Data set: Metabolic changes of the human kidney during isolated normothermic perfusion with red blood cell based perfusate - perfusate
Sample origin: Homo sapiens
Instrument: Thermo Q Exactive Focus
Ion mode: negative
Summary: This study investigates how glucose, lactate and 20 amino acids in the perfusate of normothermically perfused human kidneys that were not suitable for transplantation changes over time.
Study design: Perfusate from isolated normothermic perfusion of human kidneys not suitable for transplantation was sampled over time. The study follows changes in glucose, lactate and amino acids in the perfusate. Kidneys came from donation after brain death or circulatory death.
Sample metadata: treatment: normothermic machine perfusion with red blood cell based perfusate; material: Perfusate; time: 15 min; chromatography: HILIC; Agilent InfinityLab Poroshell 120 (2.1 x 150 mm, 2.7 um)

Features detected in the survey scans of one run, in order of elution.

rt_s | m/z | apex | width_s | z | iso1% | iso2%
122 | 222.314 | 5.2e4 | 2 | - | - | -
122 | 193.979 | 5.1e4 | 4 | - | - | -
122 | 226.996 | 4.9e4 | 1 | - | - | -
122 | 172.105 | 4.2e4 | 2 | - | - | -
122 | 117.983 | 4.2e4 | 3 | - | - | -
122 | 198.934 | 3.9e4 | 1 | - | - | -
122 | 185.154 | 1.7e5 | 4 | - | - | -
122 | 266.187 | 1.4e5 | 11 | - | - | -
122 | 299.258 | 7.4e4 | 4 | - | - | -
122 | 439.969 | 7.3e4 | 6 | - | - | -
122 | 295.227 | 6.7e4 | 3 | - | - | -
122 | 437.972 | 6.7e4 | 8 | - | - | -
122 | 183.139 | 6.6e4 | 2 | - | - | -
122 | 154.881 | 6.5e4 | 9 | - | - | -
122 | 397.332 | 6.0e4 | 2 | - | - | -
122 | 399.489 | 4.9e4 | 3 | - | - | -
123 | 197.154 | 1.3e5 | 3 | - | - | -
123 | 311.222 | 9.7e4 | 4 | - | - | -
123 | 165.894 | 9.5e4 | 3 | - | - | -
123 | 116.010 | 6.4e4 | 60 | - | - | -
123 | 248.973 | 2.3e5 | 22 | - | - | -
123 | 172.088 | 1.6e5 | 77 | - | - | -
123 | 189.140 | 1.4e5 | 19 | - | - | -
123 | 161.108 | 1.1e5 | 5 | - | - | -
123 | 168.832 | 8.4e4 | 6 | - | - | -
123 | 191.107 | 7.6e4 | 2 | - | - | -
123 | 215.138 | 6.0e4 | 35 | - | - | -
123 | 85.029 | 4.2e4 | 3 | - | - | -
123 | 222.010 | 3.9e4 | 2 | - | - | -
123 | 269.212 | 1.1e5 | 4 | - | - | -
123 | 71.013 | 7.4e4 | 3 | - | - | -
123 | 201.149 | 6.7e4 | 3 | - | - | -
123 | 319.152 | 5.9e4 | 5 | - | - | -
124 | 271.228 | 1.5e5 | 4 | - | - | -
124 | 233.154 | 1.5e5 | 18 | - | - | -
124 | 169.834 | 1.1e5 | 25 | - | - | -
124 | 305.198 | 1.0e5 | 4 | - | - | -
124 | 201.122 | 9.2e4 | 73 | - | - | -
124 | 215.128 | 7.6e4 | 4 | - | - | -
124 | 217.144 | 5.9e4 | 2 | - | - | -
124 | 95.025 | 5.5e4 | 3 | - | - | -
124 | 434.947 | 5.1e4 | 5 | - | - | -
124 | 285.207 | 5.0e4 | 5 | - | - | -
124 | 329.152 | 1.8e5 | 3 | - | - | -
124 | 211.095 | 1.6e5 | 3 | - | - | -
124 | 153.868 | 1.3e5 | 5 | - | - | -
124 | 329.922 | 1.1e5 | 9 | - | - | -
124 | 163.896 | 1.1e5 | 4 | - | - | -
124 | 167.836 | 9.1e4 | 5 | - | - | -
124 | 155.108 | 8.8e4 | 4 | - | - | -
124 | 155.866 | 8.5e4 | 5 | - | - | -
124 | 596.496 | 7.2e4 | 7 | - | - | -
124 | 317.123 | 6.8e4 | 4 | - | - | -
124 | 136.899 | 6.4e4 | 3 | - | - | -
124 | 208.789 | 5.7e4 | 2 | - | - | -
124 | 577.482 | 3.9e4 | 5 | - | - | -
124 | 362.040 | 2.2e5 | 6 | - | - | -
124 | 189.113 | 2.2e5 | 5 | - | - | -
124 | 213.149 | 1.1e5 | 7 | - | - | -
124 | 165.997 | 1.0e5 | 2 | - | - | -
124 | 135.093 | 9.6e4 | 5 | - | - | -
124 | 241.084 | 8.5e4 | 5 | - | - | -
124 | 237.060 | 8.0e4 | 4 | - | - | -
124 | 325.200 | 8.0e4 | 3 | - | - | -
124 | 186.077 | 6.9e4 | 14 | - | - | -
124 | 194.093 | 6.6e4 | 7 | - | - | -
124 | 331.149 | 6.0e4 | 4 | - | - | -
124 | 137.072 | 5.3e4 | 4 | - | - | -
124 | 319.213 | 4.3e4 | 3 | - | - | -
125 | 294.181 | 1.7e5 | 4 | - | - | -
125 | 192.911 | 1.2e5 | 19 | - | - | -
125 | 119.061 | 9.8e4 | 47 | - | - | -
125 | 164.091 | 8.2e4 | 6 | - | - | -
125 | 227.129 | 7.4e4 | 6 | - | - | -
125 | 447.347 | 6.8e4 | 4 | - | - | -
125 | 126.905 | 5.9e4 | 6 | - | - | -
125 | 258.921 | 5.4e4 | 9 | - | - | -
125 | 138.891 | 5.4e4 | 3 | - | - | -
125 | 208.935 | 4.5e4 | 3 | - | - | -
125 | 279.961 | 4.4e4 | 5 | - | - | -
125 | 495.405 | 3.3e4 | 5 | - | - | -
125 | 185.118 | 2.2e5 | 21 | - | - | -
125 | 125.097 | 1.1e5 | 4 | - | - | -
125 | 243.196 | 9.3e4 | 3 | - | - | -
125 | 289.228 | 8.6e4 | 3 | - | - | -
125 | 378.971 | 7.5e4 | 5 | - | - | -
125 | 142.208 | 7.3e4 | 4 | - | - | -
125 | 365.210 | 5.9e4 | 4 | - | - | -
125 | 270.798 | 5.7e4 | 2 | - | - | -
125 | 241.144 | 5.6e4 | 3 | - | - | -
125 | 244.155 | 4.9e4 | 4 | - | - | -
125 | 595.493 | 2.1e5 | 3 | - | - | -
125 | 136.878 | 9.1e4 | 5 | - | - | -
125 | 276.931 | 6.8e4 | 2 | - | - | -
125 | 171.831 | 6.4e4 | 12 | - | - | -
125 | 241.180 | 5.6e4 | 6 | - | - | -
125 | 211.134 | 4.8e4 | 9 | - | - | -
126 | 138.875 | 1.4e5 | 7 | - | - | -
126 | 196.903 | 9.5e4 | 19 | - | - | -
126 | 575.466 | 5.2e4 | 4 | - | - | -
126 | 191.107 | 5.0e4 | 4 | - | - | -
126 | 301.041 | 2.6e5 | 23 | - | - | -
126 | 579.150 | 9.9e4 | 4 | - | - | -
126 | 199.133 | 6.8e4 | 2 | - | - | -
126 | 445.332 | 5.9e4 | 5 | - | - | -
126 | 246.116 | 5.5e4 | 2 | - | - | -
126 | 253.144 | 3.9e4 | 3 | - | - | -
126 | 335.022 | 1.2e5 | 17 | - | - | -
126 | 380.969 | 8.9e4 | 4 | - | - | -
126 | 593.478 | 8.0e4 | 10 | - | - | -
126 | 268.801 | 7.1e4 | 15 | - | - | -
126 | 235.120 | 6.8e4 | 15 | - | - | -
126 | 236.799 | 6.6e4 | 12 | - | - | -
126 | 257.051 | 5.9e4 | 21 | - | - | -
126 | 138.056 | 5.7e4 | 5 | - | - | -
126 | 232.801 | 5.5e4 | 9 | - | - | -
126 | 266.803 | 4.1e4 | 10 | - | - | -
126 | 215.165 | 7.7e4 | 12 | - | - | -
126 | 207.089 | 6.8e4 | 20 | - | - | -
126 | 329.232 | 6.0e4 | 26 | - | - | -
126 | 231.802 | 5.5e4 | 12 | - | - | -
126 | 233.799 | 4.7e4 | 8 | - | - | -
126 | 139.076 | 4.5e4 | 8 | - | - | -
126 | 333.131 | 4.0e4 | 7 | - | - | -
127 | 151.040 | 7.1e4 | 50 | - | - | -
127 | 173.118 | 5.5e4 | 26 | - | - | -
127 | 181.087 | 8.4e4 | 8 | - | - | -
127 | 132.955 | 8.1e4 | 4 | - | - | -
127 | 317.890 | 3.4e4 | 14 | - | - | -
127 | 189.861 | 4.3e4 | 13 | - | - | -
127 | 256.994 | 3.9e4 | 7 | - | - | -
127 | 141.128 | 3.6e4 | 5 | - | - | -
127 | 349.074 | 3.2e4 | 4 | - | - | -
128 | 208.845 | 4.2e4 | 10 | - | - | -
128 | 337.019 | 3.8e4 | 17 | - | - | -
128 | 118.927 | 5.1e4 | 113 | - | - | -
129 | 234.802 | 6.4e4 | 13 | - | - | -
129 | 183.934 | 3.6e4 | 24 | - | - | -
129 | 142.020 | 9.5e4 | 38 | - | - | -
129 | 101.061 | 2.7e5 | 14 | - | - | -
130 | 548.181 | 1.1e5 | 9 | - | - | -
130 | 201.113 | 6.4e4 | 12 | - | - | -
130 | 301.050 | 6.2e4 | 27 | - | - | -
130 | 167.837 | 5.4e4 | 13 | - | - | -
130 | 315.041 | 3.9e4 | 91 | - | - | -
131 | 162.934 | 4.0e4 | 11 | - | - | -
132 | 351.230 | 3.6e4 | 6 | - | - | -
132 | 256.059 | 1.3e5 | 24 | - | - | -
132 | 209.129 | 3.2e4 | 38 | - | - | -
132 | 159.157 | 3.2e4 | 4 | - | - | -
133 | 138.056 | 5.0e4 | 20 | - | - | -
133 | 156.998 | 5.0e4 | 52 | - | - | -
134 | 179.856 | 4.5e4 | 89 | - | - | -
134 | 180.859 | 2.4e5 | 95 | - | - | -
134 | 176.859 | 1.1e5 | 94 | - | - | -
134 | 316.889 | 1.0e5 | 36 | - | - | -
134 | 179.860 | 9.4e4 | 95 | - | - | -
134 | 156.005 | 3.2e4 | 43 | - | - | -
134 | 284.055 | 7.4e4 | 8 | - | - | -
134 | 232.801 | 3.2e4 | 7 | - | - | -
135 | 178.859 | 1.6e5 | 94 | - | - | -
135 | 116.080 | 1.6e5 | 19 | - | - | -
136 | 223.110 | 3.6e4 | 15 | - | - | -
136 | 136.028 | 8.0e4 | 12 | - | - | -
136 | 92.025 | 7.5e4 | 10 | - | - | -
136 | 159.049 | 3.2e4 | 7 | - | - | -
138 | 168.999 | 1.3e5 | 19 | - | - | -
139 | 136.863 | 1.5e5 | 73 | - | - | -
139 | 204.976 | 8.5e4 | 12 | - | - | -
139 | 229.020 | 6.3e4 | 16 | - | - | -
139 | 172.106 | 3.5e4 | 31 | - | - | -
140 | 204.942 | 3.5e4 | 35 | - | - | -
140 | 138.860 | 3.2e4 | 58 | - | - | -
141 | 206.973 | 3.8e4 | 17 | - | - | -
142 | 159.049 | 3.4e4 | 6 | - | - | -
144 | 319.152 | 3.5e4 | 43 | - | - | -
146 | 118.001 | 1.4e5 | 92 | - | - | -
147 | 162.934 | 3.7e4 | 10 | - | - | -
148 | 263.044 | 3.2e4 | 13 | - | - | -
149 | 174.861 | 1.4e5 | 94 | - | - | -
152 | 177.860 | 1.6e5 | 94 | - | - | -
152 | 187.003 | 1.2e5 | 19 | - | - | -
153 | 214.022 | 3.6e4 | 18 | - | - | -
153 | 189.000 | 3.4e4 | 17 | - | - | -
157 | 272.883 | 3.4e4 | 58 | - | - | -
157 | 180.856 | 4.6e4 | 93 | - | - | -
159 | 278.153 | 7.8e4 | 18 | - | - | -
160 | 242.176 | 2.0e5 | 45 | 1 | 17 | -
161 | 159.157 | 3.3e4 | 3 | - | - | -
162 | 153.055 | 3.9e4 | 30 | - | - | -
163 | 182.861 | 9.9e4 | 93 | - | - | -
163 | 113.061 | 5.5e4 | 32 | - | - | -
163 | 159.156 | 3.8e4 | 20 | - | - | -
166 | 325.055 | 6.1e4 | 78 | - | - | -
169 | 319.139 | 3.0e5 | 22 | - | - | -
169 | 182.856 | 7.6e4 | 94 | - | - | -
169 | 184.858 | 3.4e4 | 93 | - | - | -
170 | 320.143 | 4.8e4 | 19 | - | - | -
170 | 172.007 | 4.0e4 | 14 | - | - | -
171 | 355.116 | 8.3e4 | 21 | - | - | -
173 | 193.038 | 7.9e4 | 19 | - | - | -
173 | 88.012 | 3.5e4 | 33 | - | - | -
173 | 157.062 | 7.7e4 | 21 | - | - | -
174 | 232.987 | 5.2e4 | 17 | - | - | -
174 | 151.061 | 1.7e5 | 26 | - | - | -
174 | 306.057 | 4.0e4 | 22 | - | - | -
175 | 165.837 | 2.5e5 | 97 | - | - | -
175 | 257.939 | 1.6e5 | 107 | - | - | -
175 | 216.961 | 7.3e4 | 21 | - | - | -
175 | 124.991 | 1.2e5 | 40 | - | - | -
176 | 172.007 | 4.9e4 | 5 | - | - | -
177 | 168.832 | 1.2e5 | 95 | - | - | -
177 | 259.936 | 5.5e4 | 112 | - | - | -
178 | 171.004 | 7.7e4 | 14 | - | - | -
178 | 239.021 | 3.8e4 | 21 | - | - | -
178 | 330.091 | 1.8e5 | 35 | - | - | -
178 | 555.132 | 1.0e5 | 27 | - | - | -
179 | 233.039 | 2.6e5 | 35 | 1 | 14 | -
179 | 230.990 | 1.1e5 | 21 | - | - | -
179 | 518.151 | 4.7e4 | 16 | - | - | -
179 | 181.857 | 3.7e4 | 92 | - | - | -
179 | 229.994 | 3.6e4 | 21 | - | - | -
181 | 136.898 | 5.9e4 | 3 | - | - | -
181 | 331.095 | 3.4e4 | 25 | - | - | -
181 | 243.062 | 1.5e5 | 23 | - | - | -
183 | 282.039 | 5.6e4 | 20 | - | - | -
183 | 187.002 | 9.3e4 | 25 | - | - | -
184 | 222.080 | 6.9e4 | 65 | - | - | -
184 | 174.059 | 9.1e4 | 53 | - | - | -
184 | 472.166 | 5.8e4 | 25 | - | - | -
184 | 517.159 | 2.8e5 | 25 | 1 | 12 | -
185 | 313.908 | 3.4e4 | 40 | - | - | -
185 | 498.324 | 3.2e4 | 6 | - | - | -
186 | 152.023 | 4.4e4 | 25 | - | - | -
187 | 259.022 | 5.1e4 | 54 | - | - | -
188 | 198.026 | 4.1e4 | 27 | - | - | -
188 | 96.922 | 1.5e5 | 107 | - | - | -
190 | 169.007 | 7.7e4 | 85 | - | - | -
190 | 222.010 | 6.1e4 | 56 | - | - | -
190 | 209.934 | 5.7e4 | 58 | - | - | -
190 | 281.008 | 5.3e4 | 26 | - | - | -
191 | 277.014 | 1.5e5 | 26 | - | - | -
191 | 134.990 | 5.5e4 | 11 | - | - | -
191 | 498.990 | 3.9e4 | 22 | - | - | -
191 | 252.973 | 3.2e4 | 24 | - | - | -
192 | 137.035 | 6.6e4 | 96 | - | - | -
193 | 172.004 | 6.9e4 | 29 | - | - | -
194 | 172.007 | 6.7e4 | 25 | - | - | -
194 | 315.108 | 5.4e4 | 30 | - | - | -
194 | 517.989 | 4.5e4 | 14 | - | - | -
194 | 195.052 | 3.7e4 | 28 | - | - | -
194 | 279.011 | 1.7e5 | 26 | - | - | -
194 | 301.982 | 1.1e5 | 30 | - | - | -
194 | 174.002 | 4.0e4 | 27 | - | - | -
195 | 311.912 | 4.0e4 | 34 | - | - | -
195 | 836.668 | 3.5e4 | 22 | - | - | -
195 | 202.928 | 5.3e4 | 91 | - | - | -
196 | 136.028 | 2.7e5 | 29 | - | - | -
196 | 135.074 | 5.8e4 | 16 | - | - | -
196 | 127.943 | 1.7e5 | 39 | - | - | -
197 | 174.008 | 1.0e5 | 28 | - | - | -
197 | 192.989 | 3.4e4 | 31 | - | - | -
197 | 515.992 | 4.3e4 | 30 | - | - | -
198 | 836.004 | 4.9e4 | 4 | - | - | -
199 | 94.990 | 1.1e5 | 43 | - | - | -
199 | 176.952 | 5.1e4 | 33 | - | - | -
199 | 466.983 | 3.9e4 | 39 | - | - | -
199 | 312.908 | 1.4e5 | 36 | - | - | -
199 | 328.484 | 8.9e4 | 31 | - | - | -
200 | 276.931 | 8.9e4 | 44 | - | - | -
200 | 291.209 | 4.5e4 | 64 | - | - | -
200 | 329.482 | 1.1e5 | 28 | - | - | -
200 | 314.905 | 5.9e4 | 33 | - | - | -
201 | 210.931 | 2.5e5 | 60 | - | - | -
201 | 303.979 | 9.3e4 | 31 | - | - | -
201 | 460.992 | 8.5e4 | 35 | - | - | -
201 | 355.984 | 6.1e4 | 18 | - | - | -
201 | 498.324 | 4.6e4 | 5 | - | - | -
201 | 463.987 | 3.7e4 | 27 | - | - | -
201 | 499.656 | 3.5e4 | 14 | - | - | -
202 | 134.990 | 4.8e4 | 6 | - | - | -
202 | 185.022 | 1.7e5 | 39 | - | - | -
202 | 91.967 | 1.2e5 | 40 | - | - | -
203 | 357.981 | 3.7e4 | 22 | - | - | -
203 | 839.331 | 3.5e4 | 12 | - | - | -
203 | 258.921 | 6.8e4 | 39 | - | - | -
203 | 188.035 | 6.6e4 | 25 | - | - | -
203 | 409.985 | 5.2e4 | 13 | - | - | -
203 | 837.001 | 3.7e4 | 13 | - | - | -
203 | 461.990 | 3.4e4 | 8 | - | - | -
203 | 158.049 | 3.2e4 | 48 | - | - | -
203 | 281.054 | 7.9e4 | 30 | - | - | -
203 | 253.019 | 6.4e4 | 23 | - | - | -
203 | 324.944 | 4.5e4 | 39 | - | - | -
204 | 278.938 | 4.8e4 | 31 | - | - | -
204 | 74.940 | 2.5e5 | 51 | - | - | -
204 | 331.479 | 6.6e4 | 27 | - | - | -
204 | 213.963 | 6.2e4 | 96 | - | - | -
204 | 838.001 | 5.4e4 | 23 | - | - | -
204 | 462.989 | 1.3e5 | 39 | - | - | -
204 | 299.985 | 5.0e4 | 31 | - | - | -
204 | 837.334 | 3.8e4 | 16 | - | - | -
205 | 200.951 | 3.3e4 | 40 | - | - | -
205 | 108.920 | 2.8e5 | 45 | - | - | -
205 | 224.007 | 7.8e4 | 61 | - | - | -
205 | 234.931 | 5.5e4 | 32 | - | - | -
205 | 329.922 | 1.1e5 | 43 | - | - | -
205 | 280.937 | 7.2e4 | 58 | - | - | -
205 | 407.988 | 4.2e4 | 30 | - | - | -
205 | 434.892 | 3.6e4 | 30 | - | - | -
205 | 311.222 | 3.5e4 | 19 | - | - | -
206 | 106.923 | 2.6e5 | 40 | - | - | -
206 | 464.986 | 1.0e5 | 31 | - | - | -
206 | 330.481 | 9.7e4 | 23 | - | - | -
206 | 200.931 | 9.7e4 | 91 | - | - | -
206 | 246.982 | 8.5e4 | 30 | - | - | -
206 | 354.985 | 6.7e4 | 26 | - | - | -
206 | 327.485 | 6.0e4 | 10 | - | - | -
206 | 305.976 | 4.6e4 | 30 | - | - | -
206 | 236.096 | 3.5e4 | 54 | - | - | -
206 | 180.946 | 3.2e4 | 27 | - | - | -
206 | 199.970 | 1.8e5 | 34 | - | - | -
206 | 248.979 | 1.3e5 | 29 | - | - | -
206 | 250.976 | 8.8e4 | 31 | - | - | -
206 | 356.982 | 7.0e4 | 26 | - | - | -
206 | 178.949 | 5.8e4 | 31 | - | - | -
206 | 199.954 | 5.2e4 | 40 | - | - | -
206 | 226.004 | 4.0e4 | 59 | - | - | -
206 | 356.915 | 4.0e4 | 32 | - | - | -
206 | 99.925 | 3.9e4 | 39 | - | - | -
206 | 458.995 | 3.4e4 | 13 | - | - | -
206 | 411.982 | 3.2e4 | 8 | - | - | -
207 | 254.938 | 1.8e5 | 46 | - | - | -
207 | 110.917 | 9.6e4 | 39 | - | - | -
207 | 167.834 | 7.5e4 | 68 | - | - | -
207 | 197.958 | 1.1e5 | 41 | - | - | -
207 | 156.944 | 5.0e4 | 47 | - | - | -
208 | 116.004 | 1.9e5 | 95 | - | - | -
208 | 96.987 | 3.5e4 | 30 | - | - | -
208 | 198.934 | 7.5e4 | 91 | - | - | -
209 | 253.941 | 8.7e4 | 50 | - | - | -
210 | 251.945 | 1.2e5 | 50 | - | - | -
210 | 163.840 | 2.5e5 | 97 | - | - | -
210 | 325.055 | 4.9e4 | 43 | - | - | -
210 | 214.144 | 4.8e4 | 20 | - | - | -
211 | 838.666 | 3.3e4 | 24 | - | - | -
212 | 221.970 | 7.2e4 | 59 | - | - | -
212 | 302.066 | 3.2e4 | 97 | - | - | -
213 | 187.019 | 5.7e4 | 37 | - | - | -
213 | 202.960 | 4.6e4 | 49 | - | - | -
213 | 524.101 | 3.3e4 | 79 | - | - | -
214 | 180.052 | 6.0e4 | 25 | - | - | -
215 | 298.075 | 4.0e4 | 12 | - | - | -
215 | 149.031 | 3.0e5 | 31 | - | - | -
215 | 222.968 | 2.5e5 | 66 | - | - | -
215 | 123.022 | 4.4e4 | 55 | - | - | -
215 | 232.801 | 3.2e4 | 12 | - | - | -
215 | 184.005 | 2.1e5 | 12 | - | - | -
215 | 286.925 | 1.9e5 | 43 | - | - | -
215 | 239.912 | 6.1e4 | 45 | - | - | -
215 | 490.176 | 5.1e4 | 15 | - | - | -
216 | 186.002 | 1.3e5 | 12 | - | - | -
216 | 237.008 | 1.2e5 | 11 | - | - | -
216 | 239.005 | 1.1e5 | 12 | - | - | -
216 | 213.017 | 3.5e4 | 12 | - | - | -
216 | 237.916 | 8.3e4 | 50 | - | - | -
216 | 175.964 | 7.7e4 | 14 | - | - | -
217 | 241.002 | 4.2e4 | 11 | - | - | -
218 | 149.025 | 7.3e4 | 29 | - | - | -
218 | 279.056 | 4.8e4 | 26 | - | - | -
218 | 142.925 | 4.4e4 | 39 | - | - | -
218 | 277.059 | 1.5e5 | 68 | - | - | -
218 | 232.801 | 4.6e4 | 5 | - | - | -
218 | 190.018 | 3.3e4 | 36 | - | - | -
218 | 176.961 | 2.2e5 | 16 | - | - | -
218 | 288.922 | 2.0e5 | 43 | - | - | -
218 | 173.968 | 1.6e5 | 14 | - | - | -
218 | 382.010 | 1.1e5 | 49 | - | - | -
218 | 151.028 | 7.2e4 | 27 | - | - | -
218 | 270.798 | 4.6e4 | 25 | - | - | -
218 | 243.135 | 4.5e4 | 43 | - | - | -
218 | 203.049 | 4.4e4 | 29 | - | - | -
218 | 204.942 | 3.7e4 | 13 | - | - | -
219 | 201.983 | 5.1e4 | 17 | - | - | -
219 | 265.039 | 4.5e4 | 11 | - | - | -
219 | 167.048 | 4.5e4 | 28 | - | - | -
219 | 266.803 | 4.2e4 | 26 | - | - | -
219 | 250.948 | 4.2e4 | 21 | - | - | -
219 | 212.839 | 3.8e4 | 37 | - | - | -
219 | 333.040 | 2.3e5 | 23 | - | - | -
219 | 150.886 | 1.6e5 | 47 | - | - | -
219 | 337.034 | 8.0e4 | 21 | - | - | -
219 | 290.919 | 7.4e4 | 23 | - | - | -
219 | 268.801 | 6.6e4 | 27 | - | - | -
219 | 161.935 | 1.6e5 | 34 | - | - | -
219 | 267.036 | 4.2e4 | 11 | - | - | -
220 | 152.883 | 1.7e5 | 48 | - | - | -
220 | 439.969 | 6.1e4 | 38 | - | - | -
220 | 154.881 | 6.0e4 | 45 | - | - | -
220 | 208.845 | 5.4e4 | 37 | - | - | -
